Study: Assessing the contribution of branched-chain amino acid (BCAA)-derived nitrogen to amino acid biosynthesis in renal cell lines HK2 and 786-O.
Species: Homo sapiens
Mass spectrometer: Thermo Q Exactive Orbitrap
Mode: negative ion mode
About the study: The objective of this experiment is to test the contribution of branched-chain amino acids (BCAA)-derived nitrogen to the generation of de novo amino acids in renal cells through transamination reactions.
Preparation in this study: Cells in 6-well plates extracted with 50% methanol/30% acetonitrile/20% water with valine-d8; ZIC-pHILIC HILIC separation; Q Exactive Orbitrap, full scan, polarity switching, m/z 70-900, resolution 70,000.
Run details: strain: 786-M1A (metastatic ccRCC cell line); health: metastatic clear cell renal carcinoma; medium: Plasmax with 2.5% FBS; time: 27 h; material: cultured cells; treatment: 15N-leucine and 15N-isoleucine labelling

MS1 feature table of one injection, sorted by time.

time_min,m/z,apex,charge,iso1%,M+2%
5.56,256.784,9.9e4,-,-,-
5.56,256.878,5.5e4,-,-,-
5.58,334.895,1.7e5,-,-,-
5.58,144.045,5.0e4,-,-,-
5.58,266.740,4.9e4,-,-,-
5.60,85.029,2.5e5,-,-,-
5.60,300.008,2.0e5,-,-,-
5.60,260.979,1.1e5,-,-,-
5.60,258.981,1.1e5,-,-,-
5.63,254.881,8.5e5,-,-,-
5.63,252.883,8.2e5,-,-,-
5.63,142.917,5.5e5,-,-,-
5.63,140.919,5.3e5,-,-,-
5.63,103.999,3.8e5,-,-,-
5.63,330.861,3.3e5,1,19,-
5.63,200.053,5.2e4,-,-,-
5.63,269.745,4.8e4,-,-,-
5.65,78.919,7.4e5,-,-,-
5.65,253.883,8.5e4,-,-,-
5.65,255.132,8.4e4,-,-,-
5.65,255.881,8.3e4,-,-,-
5.65,166.051,7.5e4,-,-,-
5.65,267.747,7.5e4,-,-,-
5.67,129.092,5.3e5,-,-,-
5.67,142.917,5.2e5,-,-,-
5.67,163.896,3.2e5,-,-,-
5.67,184.822,8.2e4,-,-,-
5.67,164.114,8.2e4,-,-,-
5.67,220.007,6.3e4,-,-,-
5.67,312.850,4.8e4,-,-,-
5.69,103.999,3.9e5,-,-,-
5.69,214.832,3.2e5,-,-,-
5.69,182.824,1.4e5,-,-,-
5.69,290.036,1.0e5,-,-,-
5.69,156.063,6.3e4,-,-,-
5.71,90.971,2.8e5,-,-,-
5.71,96.977,2.1e5,-,-,-
5.71,263.182,1.4e5,-,-,-
5.71,298.086,1.4e5,-,-,-
5.71,271.232,1.0e5,-,-,-
5.71,208.104,6.8e4,-,-,-
5.73,165.894,3.5e5,-,-,-
5.73,117.068,2.8e5,-,-,-
5.73,76.970,2.2e5,-,-,-
5.75,98.967,2.9e5,-,-,-
5.75,223.798,2.6e5,-,-,-
5.75,127.897,2.3e5,-,-,-
5.75,221.800,1.9e5,-,-,-
5.75,225.795,1.5e5,-,-,-
5.75,177.091,9.1e4,-,-,-
5.75,180.826,8.6e4,-,-,-
5.75,124.117,4.9e4,-,-,-
5.77,125.900,5.8e5,-,-,-
5.80,121.029,6.8e5,-,-,-
5.80,123.115,2.3e5,-,-,-
5.80,219.164,8.8e4,-,-,-
5.80,182.810,5.5e4,-,-,-
5.82,182.080,2.1e5,-,-,-
5.82,174.030,1.3e5,-,-,-
5.82,184.077,8.8e4,-,-,-
5.82,286.890,5.9e4,-,-,-
5.84,178.815,4.9e5,-,-,-
5.84,92.928,3.2e5,-,-,-
5.84,176.817,3.0e5,-,-,-
5.84,180.812,2.4e5,-,-,-
5.84,213.783,1.7e5,-,-,-
5.84,136.877,1.5e5,-,-,-
5.84,215.781,1.2e5,-,-,-
5.84,211.785,9.6e4,-,-,-
5.84,121.944,6.7e4,-,-,-
5.84,214.782,6.0e4,-,-,-
5.86,138.875,1.8e5,-,-,-
5.86,180.926,8.5e4,-,-,-
5.86,216.780,6.5e4,-,-,-
5.86,140.872,5.4e4,-,-,-
5.88,119.947,2.0e5,-,-,-
5.88,246.897,6.7e4,-,-,-
5.90,78.919,3.1e5,-,-,-
5.90,223.028,8.0e4,-,-,-
5.90,210.938,6.2e4,-,-,-
5.90,238.884,5.6e4,-,-,-
5.92,198.892,6.2e4,-,-,-
5.94,250.834,5.1e4,-,-,-
5.97,195.810,1.1e5,-,-,-
5.97,232.985,6.8e4,-,-,-
5.97,175.825,5.7e4,-,-,-
5.97,442.865,5.5e4,-,-,-
5.99,92.928,7.7e5,-,-,-
5.99,94.925,5.9e5,-,-,-
5.99,173.828,4.5e5,-,-,-
5.99,80.917,3.3e5,-,-,-
5.99,76.970,2.0e5,-,-,-
5.99,346.878,1.9e5,-,-,-
5.99,151.061,1.1e5,-,-,-
5.99,365.888,9.8e4,-,-,-
5.99,172.842,8.5e4,-,-,-
5.99,230.986,7.0e4,-,-,-
6.01,168.836,2.9e5,-,-,-
6.01,154.036,2.6e5,-,-,-
6.01,115.053,2.5e5,-,-,-
